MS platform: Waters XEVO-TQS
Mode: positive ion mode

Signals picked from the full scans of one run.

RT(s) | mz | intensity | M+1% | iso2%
146 | 226.473 | 2.8e6 | - | -
146 | 96.793 | 2.7e6 | - | -
146 | 158.112 | 2.1e6 | - | -
146 | 88.343 | 2.0e6 | - | -
148 | 179.107 | 3.5e6 | - | -
148 | 223.529 | 2.8e6 | - | -
148 | 234.922 | 2.5e6 | - | -
148 | 234.858 | 2.4e6 | - | -
150 | 131.165 | 1.7e7 | - | -
150 | 130.845 | 1.5e7 | - | -
150 | 131.229 | 1.4e7 | - | -
150 | 130.909 | 1.3e7 | - | -
150 | 149.855 | 4.4e6 | - | -
150 | 87.319 | 3.3e6 | - | -
150 | 234.794 | 2.3e6 | - | -
150 | 233.322 | 2.3e6 | - | -
150 | 145.375 | 2.3e6 | - | -
152 | 68.629 | 3.8e6 | - | -
152 | 163.041 | 2.9e6 | - | -
152 | 163.105 | 2.6e6 | - | -
152 | 239.083 | 2.5e6 | - | -
152 | 138.782 | 2.4e6 | - | -
154 | 112.219 | 4.4e6 | - | -
154 | 101.145 | 4.2e6 | - | -
154 | 111.642 | 3.6e6 | - | -
154 | 152.992 | 3.5e6 | - | -
154 | 221.481 | 3.3e6 | - | -
154 | 235.819 | 3.1e6 | - | -
154 | 112.795 | 3.1e6 | - | -
154 | 195.941 | 2.7e6 | - | -
154 | 207.015 | 2.5e6 | - | -
156 | 147.295 | 4.2e6 | - | -
156 | 162.913 | 4.1e6 | - | -
156 | 235.627 | 3.6e6 | - | -
156 | 238.827 | 3.2e6 | - | -
156 | 235.434 | 2.8e6 | - | -
156 | 85.079 | 2.8e6 | - | -
156 | 293.298 | 2.3e6 | - | -
158 | 171.874 | 3.9e6 | - | -
158 | 171.426 | 3.6e6 | - | -
158 | 155.040 | 2.8e6 | - | -
158 | 162.657 | 2.6e6 | - | -
158 | 151.008 | 2.6e6 | - | -
158 | 128.477 | 1.8e6 | - | -
160 | 128.989 | 4.7e6 | - | -
160 | 238.955 | 3.0e6 | - | -
160 | 154.144 | 2.8e6 | - | -
162 | 127.837 | 5.2e6 | - | -
162 | 127.901 | 5.0e6 | - | -
162 | 127.709 | 4.7e6 | - | -
162 | 86.551 | 4.4e6 | - | -
162 | 233.450 | 3.6e6 | - | -
162 | 127.581 | 3.5e6 | - | -
162 | 85.015 | 3.4e6 | - | -
162 | 233.706 | 3.0e6 | - | -
162 | 84.695 | 2.9e6 | - | -
162 | 126.684 | 2.2e6 | - | -
164 | 125.788 | 4.2e6 | - | -
164 | 139.038 | 3.2e6 | - | -
164 | 154.912 | 3.0e6 | - | -
164 | 130.397 | 2.8e6 | - | -
164 | 239.211 | 2.6e6 | - | -
164 | 199.334 | 2.6e6 | - | -
164 | 129.693 | 2.4e6 | - | -
164 | 149.471 | 2.2e6 | - | -
166 | 150.688 | 3.3e6 | - | -
166 | 125.852 | 3.3e6 | - | -
166 | 218.856 | 2.7e6 | - | -
166 | 283.057 | 2.5e6 | - | -
166 | 151.136 | 2.4e6 | - | -
166 | 370.748 | 2.1e6 | - | -
168 | 128.541 | 3.8e6 | - | -
168 | 128.925 | 3.5e6 | - | -
168 | 233.834 | 2.6e6 | - | -
168 | 182.308 | 2.3e6 | - | -
170 | 126.236 | 5.1e6 | - | -
170 | 125.916 | 4.7e6 | - | -
170 | 126.044 | 4.7e6 | - | -
170 | 126.108 | 4.3e6 | - | -
170 | 282.737 | 3.3e6 | - | -
170 | 68.949 | 3.1e6 | - | -
170 | 239.019 | 2.9e6 | - | -
170 | 216.616 | 2.7e6 | - | -
172 | 130.589 | 8.5e6 | - | -
172 | 127.773 | 5.4e6 | - | -
172 | 128.285 | 4.8e6 | - | -
172 | 102.297 | 4.5e6 | - | -
172 | 128.029 | 4.4e6 | - | -
172 | 222.249 | 4.0e6 | - | -
172 | 198.822 | 3.6e6 | - | -
172 | 153.952 | 2.6e6 | - | -
172 | 145.375 | 2.6e6 | - | -
174 | 101.145 | 3.1e6 | - | -
174 | 150.752 | 1.9e6 | - | -
176 | 131.037 | 1.1e7 | - | -
176 | 131.229 | 1.1e7 | - | -
176 | 131.293 | 8.2e6 | - | -
176 | 131.357 | 5.2e6 | - | -
176 | 199.142 | 3.9e6 | - | -
176 | 177.187 | 3.4e6 | - | -
